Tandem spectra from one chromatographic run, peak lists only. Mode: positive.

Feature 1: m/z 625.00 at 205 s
112.112  130
114.092  134
152.063  114
165.070  94
213.091  123
245.136  224
349.184  1000
350.187  154
394.231  144
506.331  110

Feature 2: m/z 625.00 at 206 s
112.113  285
114.092  280
152.063  128
165.071  108
213.092  146
245.137  434
349.184  1000
350.188  150
394.232  352
506.331  261

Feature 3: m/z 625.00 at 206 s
112.112  719
114.092  703
213.092  180
245.137  891
349.184  1000
394.231  967
395.234  188
471.354  191
506.331  688
507.333  181

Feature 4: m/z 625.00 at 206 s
112.112  710
114.092  690
245.136  672
349.184  342
367.158  164
394.231  1000
395.234  192
471.354  198
506.331  700
507.334  185

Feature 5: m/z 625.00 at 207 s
112.112  688
114.092  667
245.136  501
367.158  190
394.232  1000
395.235  193
471.354  191
479.284  168
506.332  684
507.333  189

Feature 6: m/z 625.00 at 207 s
112.112  673
114.092  628
245.136  431
383.153  188
394.231  1000
395.234  204
407.262  190
471.354  198
479.285  186
506.331  685

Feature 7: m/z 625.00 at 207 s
112.112  627
114.092  565
234.150  214
245.136  434
383.153  182
392.213  207
394.231  1000
395.234  201
407.262  181
506.331  646

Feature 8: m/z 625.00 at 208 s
112.112  558
114.092  511
234.149  209
245.136  464
383.153  186
392.213  237
394.231  1000
395.235  198
465.270  193
506.331  590

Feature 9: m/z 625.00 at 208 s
112.112  529
114.092  490
234.149  189
245.136  521
383.153  192
392.213  217
394.231  1000
395.235  193
465.269  189
506.331  579

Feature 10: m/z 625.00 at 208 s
112.112  490
114.092  486
119.050  169
245.137  469
383.153  167
392.210  173
394.232  1000
395.235  197
479.285  162
506.333  593

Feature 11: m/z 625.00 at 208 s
112.112  480
114.091  499
119.050  194
245.136  356
394.231  1000
395.234  216
471.354  172
479.285  185
506.331  611
507.334  170

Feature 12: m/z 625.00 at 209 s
112.112  491
114.092  475
119.050  186
245.137  207
383.153  175
394.231  1000
395.235  200
471.355  173
479.284  235
506.332  569

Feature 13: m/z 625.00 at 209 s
112.112  461
114.092  485
319.173  210
383.153  175
394.232  1000
395.234  209
407.263  175
471.355  168
479.285  303
506.331  562

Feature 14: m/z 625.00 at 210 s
112.112  339
114.092  393
227.176  136
249.196  155
319.173  212
394.231  1000
395.234  203
471.354  146
479.284  198
506.331  416

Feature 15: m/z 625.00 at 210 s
112.112  289
114.092  371
227.176  155
249.197  144
319.173  213
394.232  1000
395.235  197
471.355  149
479.285  130
506.332  327

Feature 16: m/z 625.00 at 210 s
112.112  307
114.092  375
227.176  152
249.197  139
319.173  252
394.231  1000
395.234  192
407.263  112
471.354  154
506.331  352

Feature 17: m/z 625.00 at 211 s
112.112  388
114.092  418
227.176  144
249.197  157
319.173  344
394.231  1000
395.235  193
407.263  177
471.355  162
506.332  419

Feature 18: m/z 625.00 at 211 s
112.112  463
114.092  490
249.197  170
319.173  479
383.153  171
394.231  1000
395.234  194
407.263  286
471.355  158
506.331  517

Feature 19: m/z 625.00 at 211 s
112.112  542
114.092  531
249.197  193
319.174  614
383.153  302
394.232  1000
395.235  205
407.263  325
506.332  598
507.334  156

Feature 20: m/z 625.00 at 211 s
112.112  576
114.092  564
249.197  222
319.173  651
383.153  350
394.231  1000
395.235  196
407.263  308
506.332  639
507.334  169

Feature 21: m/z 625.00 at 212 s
112.112  573
114.092  574
249.197  231
319.173  639
383.153  296
394.232  1000
395.235  196
407.263  243
506.332  703
507.335  189

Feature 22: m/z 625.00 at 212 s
112.112  542
114.092  559
249.196  271
319.173  610
394.231  1000
395.234  198
399.148  182
407.262  191
506.332  749
507.334  189

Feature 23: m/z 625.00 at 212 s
112.112  492
114.092  554
249.197  318
319.173  663
394.231  1000
395.234  205
399.148  203
471.355  210
506.332  757
507.335  203

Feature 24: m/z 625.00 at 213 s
112.112  401
114.092  524
249.197  337
319.173  612
394.232  1000
395.234  199
399.148  180
471.355  205
506.332  662
507.334  177

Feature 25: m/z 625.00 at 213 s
112.112  321
114.092  479
249.197  300
319.173  502
394.231  1000
395.234  201
399.148  134
471.355  169
506.332  532
507.334  139

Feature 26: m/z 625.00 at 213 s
112.112  264
114.092  422
249.197  230
319.173  413
393.209  130
394.231  1000
395.234  197
407.189  112
471.355  134
506.332  422

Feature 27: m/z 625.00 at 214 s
112.112  287
114.092  420
249.197  185
319.173  384
393.210  194
394.231  1000
395.234  198
407.189  121
471.354  157
506.331  452

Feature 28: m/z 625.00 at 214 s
112.112  343
114.092  406
249.197  173
319.173  340
393.210  328
394.231  1000
395.234  191
407.189  165
471.355  174
506.331  564

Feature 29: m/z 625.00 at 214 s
112.112  375
114.092  447
249.197  188
319.173  265
393.210  626
394.230  1000
407.190  270
471.355  193
506.332  822
507.335  211

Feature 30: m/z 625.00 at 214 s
112.112  355
114.092  446
213.092  219
249.197  193
393.210  1000
394.229  922
399.148  278
407.189  364
506.332  990
507.335  271

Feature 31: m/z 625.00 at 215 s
112.112  221
114.092  307
152.062  173
213.092  200
393.210  1000
394.227  639
399.148  298
407.189  266
506.331  790
507.335  207

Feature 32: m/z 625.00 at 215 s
112.112  167
114.092  270
213.091  160
393.210  1000
394.227  623
399.147  273
407.189  190
471.354  144
506.332  700
507.334  182

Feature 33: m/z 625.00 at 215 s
112.112  137
114.092  269
228.160  152
393.210  1000
394.228  690
399.148  191
407.189  143
471.354  177
506.332  750
507.335  196

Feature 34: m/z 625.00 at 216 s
112.112  122
114.092  266
228.160  174
393.210  1000
394.228  749
395.231  139
407.262  134
471.354  181
506.331  838
507.334  219

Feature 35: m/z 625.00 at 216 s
112.112  114
114.092  246
228.160  156
393.210  1000
394.228  700
395.231  123
407.263  130
471.354  160
506.332  846
507.335  215

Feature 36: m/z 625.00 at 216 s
112.112  105
114.092  208
228.161  111
393.210  1000
394.227  588
395.230  104
407.263  111
471.354  139
506.331  747
507.335  194

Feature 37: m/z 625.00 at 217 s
107.049  95
112.112  102
114.092  175
249.197  88
362.241  86
393.210  1000
394.225  461
471.354  108
506.331  626
507.334  168

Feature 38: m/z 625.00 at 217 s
107.050  110
112.113  94
114.092  161
249.197  132
362.242  121
393.210  1000
394.224  381
471.354  86
506.332  651
507.335  174

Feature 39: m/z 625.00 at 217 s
107.050  124
112.112  100
114.092  167
249.197  183
289.163  79
362.242  157
393.210  1000
394.223  366
506.332  769
507.335  202

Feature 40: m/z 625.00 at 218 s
107.050  143
112.112  103
114.092  182
249.196  187
289.162  114
362.241  186
393.209  1000
394.225  438
506.331  779
507.334  209

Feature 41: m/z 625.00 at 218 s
107.050  137
114.092  164
210.149  114
249.197  119
289.163  136
362.241  172
393.210  1000
394.226  524
506.331  579
507.334  152

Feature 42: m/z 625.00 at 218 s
107.049  124
114.092  146
210.149  124
289.162  159
362.241  156
393.210  1000
394.227  478
407.189  108
506.331  400
507.334  103

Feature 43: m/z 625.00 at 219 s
107.050  75
114.092  93
210.149  74
289.163  130
362.241  99
393.209  1000
394.225  365
407.189  101
407.262  73
506.331  192

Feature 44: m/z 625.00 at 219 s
107.049  44
114.092  57
289.162  102
362.241  67
393.210  1000
394.222  260
407.189  64
407.263  45
409.183  44
506.331  105

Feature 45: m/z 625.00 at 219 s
107.050  50
112.112  48
114.091  59
289.162  133
362.241  88
393.210  1000
394.219  226
407.188  44
506.331  98

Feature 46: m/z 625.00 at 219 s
107.050  146
112.112  142
114.092  146
289.162  392
340.260  70
362.241  281
393.210  1000
394.218  230
471.354  84
506.331  249

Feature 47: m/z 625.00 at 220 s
107.049  452
112.112  350
114.092  291
289.163  961
340.259  158
362.242  634
393.210  1000
394.218  213
471.352  146
506.331  521

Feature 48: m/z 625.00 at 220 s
107.049  591
112.112  386
114.092  251
289.162  1000
290.166  136
303.142  135
362.241  499
393.210  374
506.331  556
507.334  150

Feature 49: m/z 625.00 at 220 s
107.049  616
112.112  426
114.092  225
289.162  1000
290.166  144
362.241  323
393.211  139
506.331  589
507.334  158
583.454  143

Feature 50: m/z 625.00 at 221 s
107.049  466
112.112  442
114.092  190
289.163  1000
290.166  139
303.142  130
362.241  175
493.300  137
506.331  604
507.334  156

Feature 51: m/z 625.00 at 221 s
107.049  290
112.112  432
114.091  163
213.091  98
289.163  1000
290.166  151
303.142  122
493.300  170
506.331  624
507.334  164

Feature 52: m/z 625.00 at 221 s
107.050  151
112.112  378
114.092  148
213.091  106
289.163  1000
290.167  161
303.142  114
493.300  199
506.331  727
507.334  199

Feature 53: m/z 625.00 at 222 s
112.112  338
114.092  151
213.091  109
289.163  990
290.166  162
303.142  107
413.164  90
493.300  188
506.332  1000
507.335  275

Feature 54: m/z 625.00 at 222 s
112.112  273
114.092  119
289.163  812
290.166  131
303.142  94
413.163  103
484.350  76
493.299  125
506.331  1000
507.334  266

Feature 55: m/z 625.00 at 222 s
112.112  276
114.092  119
289.163  799
290.166  130
303.142  107
413.163  118
421.278  79
493.300  101
506.331  1000
507.334  263

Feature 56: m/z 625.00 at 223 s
112.112  390
114.092  142
289.163  945
290.166  147
303.142  147
413.163  118
421.278  140
493.300  115
506.331  1000
507.334  256

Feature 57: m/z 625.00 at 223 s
112.112  558
114.092  156
289.163  1000
290.166  150
303.142  139
421.279  170
429.158  89
493.300  144
506.331  730
507.334  188

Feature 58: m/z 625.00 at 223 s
112.112  714
114.092  155
289.163  1000
290.166  150
303.142  124
421.278  157
429.159  106
493.300  186
506.331  514
507.333  132

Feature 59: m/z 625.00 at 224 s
112.112  768
114.091  151
289.163  1000
290.166  151
303.142  100
421.278  127
429.158  117
493.300  219
506.330  404
507.333  104

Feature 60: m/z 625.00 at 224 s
112.112  699
114.092  150
289.163  1000
290.167  143
421.279  99
429.159  135
479.320  91
493.300  226
506.331  515
507.334  137

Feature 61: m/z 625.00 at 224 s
112.112  618
114.092  172
289.163  1000
290.166  141
421.279  96
429.158  166
479.320  129
493.300  233
506.331  895
507.334  242

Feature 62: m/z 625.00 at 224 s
112.112  411
114.092  165
289.162  738
290.166  98
421.278  96
429.158  161
479.319  131
493.299  175
506.331  1000
507.334  265

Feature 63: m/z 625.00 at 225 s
107.049  99
112.112  325
114.092  182
289.163  614
421.279  166
429.159  201
479.319  147
493.300  167
506.331  1000
507.334  270

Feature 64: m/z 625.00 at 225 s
107.050  223
112.112  408
114.092  281
289.163  774
421.279  406
429.158  377
479.320  176
493.300  225
506.331  1000
507.334  282

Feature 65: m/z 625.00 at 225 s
107.050  367
112.112  529
114.092  392
289.163  1000
362.242  560
363.200  270
421.279  646
429.159  731
493.300  300
506.331  724

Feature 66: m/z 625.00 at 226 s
107.050  290
112.112  452
114.092  357
289.163  984
362.242  1000
363.199  264
421.279  467
429.158  939
493.300  273
506.330  296

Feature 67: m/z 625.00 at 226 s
112.112  254
114.092  203
289.163  650
340.259  138
362.242  1000
363.199  169
363.245  180
421.279  173
429.158  589
493.300  161

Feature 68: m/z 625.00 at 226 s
112.112  161
114.092  154
289.163  442
322.249  102
340.259  142
362.242  1000
363.198  120
363.245  176
429.159  320
493.300  114

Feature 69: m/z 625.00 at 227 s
112.112  127
114.092  125
289.163  268
322.249  107
340.260  148
362.242  1000
363.198  96
363.245  184
429.159  149
437.235  101

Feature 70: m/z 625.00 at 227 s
112.112  110
114.092  118
289.163  133
322.249  114
340.260  156
362.242  1000
363.198  92
363.245  191
437.236  162
493.300  109

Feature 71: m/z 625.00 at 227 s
112.112  109
114.092  115
322.249  116
340.260  158
362.241  1000
363.198  90
363.244  190
437.235  262
451.215  114
493.299  144

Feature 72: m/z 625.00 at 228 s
112.112  109
114.092  116
322.249  116
340.259  159
362.242  1000
363.198  92
363.244  192
437.236  420
451.215  140
493.300  191

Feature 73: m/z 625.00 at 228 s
112.112  109
114.092  116
322.249  124
340.260  169
362.242  1000
363.245  195
437.236  580
438.240  113
451.216  144
493.300  184

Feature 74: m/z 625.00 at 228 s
114.092  121
249.196  124
322.249  140
340.259  195
362.241  1000
363.244  176
437.236  684
438.240  130
451.215  123
493.299  134

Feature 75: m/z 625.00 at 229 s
112.112  91
114.092  110
249.196  139
322.249  159
340.260  222
362.241  1000
363.246  179
437.236  697
438.240  136
451.215  91

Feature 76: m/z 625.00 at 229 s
112.112  82
114.092  98
213.196  80
249.197  109
322.249  156
340.260  215
362.242  1000
363.246  178
437.236  644
438.239  123

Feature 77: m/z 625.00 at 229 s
112.112  70
114.092  84
213.197  64
249.197  72
322.249  127
340.260  173
362.242  1000
363.244  153
437.236  629
438.240  121

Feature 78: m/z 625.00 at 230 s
112.112  77
114.092  91
322.249  100
340.260  140
362.241  1000
363.246  156
437.236  731
438.240  143
451.216  61
493.300  61

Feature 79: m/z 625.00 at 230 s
112.112  116
114.092  125
322.249  82
340.260  122
362.242  723
363.245  143
437.236  1000
438.240  192
443.174  77
451.216  83

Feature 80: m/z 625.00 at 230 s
112.112  118
114.092  122
362.242  380
363.245  72
437.236  1000
438.240  195
443.174  97
451.216  83
507.316  90
619.416  72

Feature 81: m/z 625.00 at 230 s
112.112  116
114.092  121
362.241  152
437.236  1000
438.240  201
443.174  100
451.216  79
479.320  73
507.316  117
619.415  80

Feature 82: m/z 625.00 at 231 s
112.112  106
114.092  111
209.108  75
437.236  1000
438.241  147
443.174  83
451.215  79
479.320  73
507.316  122
619.416  78

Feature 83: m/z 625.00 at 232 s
112.112  206
114.092  227
259.152  349
273.132  139
437.236  1000
438.240  194
443.174  270
507.316  281
584.438  113
619.416  156

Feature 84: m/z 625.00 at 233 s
112.112  484
114.092  590
259.152  967
273.131  406
437.236  1000
443.174  663
459.168  280
507.315  809
584.439  291
619.416  431

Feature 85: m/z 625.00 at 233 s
112.112  434
114.092  606
259.152  1000
273.131  387
437.236  329
443.174  419
459.168  314
507.315  900
584.438  297
619.415  454

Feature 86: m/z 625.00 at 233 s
112.112  381
114.091  562
259.152  1000
273.131  339
333.189  221
459.168  285
507.315  932
508.318  257
584.438  278
619.415  474

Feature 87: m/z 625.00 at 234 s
112.112  461
114.092  573
259.153  1000
273.132  287
333.189  217
459.170  244
507.317  762
508.319  206
584.440  204
619.417  374

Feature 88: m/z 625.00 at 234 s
112.112  334
114.092  536
259.152  1000
273.131  258
333.189  298
459.169  301
507.315  927
508.317  249
584.438  260
619.416  482

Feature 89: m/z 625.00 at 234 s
112.112  320
114.092  514
249.196  286
259.152  881
333.189  365
459.168  294
507.315  1000
508.317  268
584.438  274
619.415  486

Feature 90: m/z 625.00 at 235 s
112.112  252
114.092  405
249.197  272
259.152  668
333.189  388
459.169  224
507.315  1000
508.318  272
584.438  229
619.416  404

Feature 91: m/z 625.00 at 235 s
112.112  197
114.092  329
249.197  191
259.152  527
333.189  419
459.169  159
507.315  1000
508.318  267
584.438  168
619.415  318

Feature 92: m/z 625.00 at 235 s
112.112  193
114.092  317
259.152  531
333.189  524
395.216  139
459.169  138
507.315  1000
508.318  265
584.438  157
619.415  302

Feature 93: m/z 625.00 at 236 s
112.112  218
114.092  377
259.152  572
333.189  713
395.215  205
459.169  188
507.315  1000
508.318  266
584.438  192
619.415  340

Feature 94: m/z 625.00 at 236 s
112.112  278
114.092  496
259.152  613
333.189  918
395.215  326
459.169  330
507.315  1000
508.318  267
584.438  263
619.416  474

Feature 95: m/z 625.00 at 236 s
112.113  315
114.092  565
228.161  278
259.152  565
333.189  1000
395.216  396
459.169  494
507.316  916
584.439  298
619.416  611

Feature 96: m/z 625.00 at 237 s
112.112  283
114.092  488
228.160  222
259.152  466
333.189  1000
395.216  317
459.169  452
507.315  820
584.439  240
619.416  654

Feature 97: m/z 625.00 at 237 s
112.112  250
114.092  368
259.152  373
333.189  1000
395.216  213
459.169  277
507.315  705
508.317  205
619.415  529
620.418  176

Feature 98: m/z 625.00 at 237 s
112.112  223
114.092  283
259.152  276
333.189  1000
334.192  156
459.169  139
507.316  685
508.317  193
619.416  420
620.419  137

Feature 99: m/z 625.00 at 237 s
112.112  211
114.092  248
259.152  218
333.189  1000
334.192  165
347.168  121
507.316  742
508.317  204
619.416  376
620.419  126

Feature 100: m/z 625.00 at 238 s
112.112  213
114.092  260
259.152  182
333.189  1000
334.193  167
347.168  126
507.316  842
508.318  234
619.416  409
620.419  141

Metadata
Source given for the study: cover crops
Method: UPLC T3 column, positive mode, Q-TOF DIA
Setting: hydroponic
Material: root exudate
Dataset: CoverCrop RootExudates LCMS/MS DIA
Keywords: cover crops, root exudates
MassIVE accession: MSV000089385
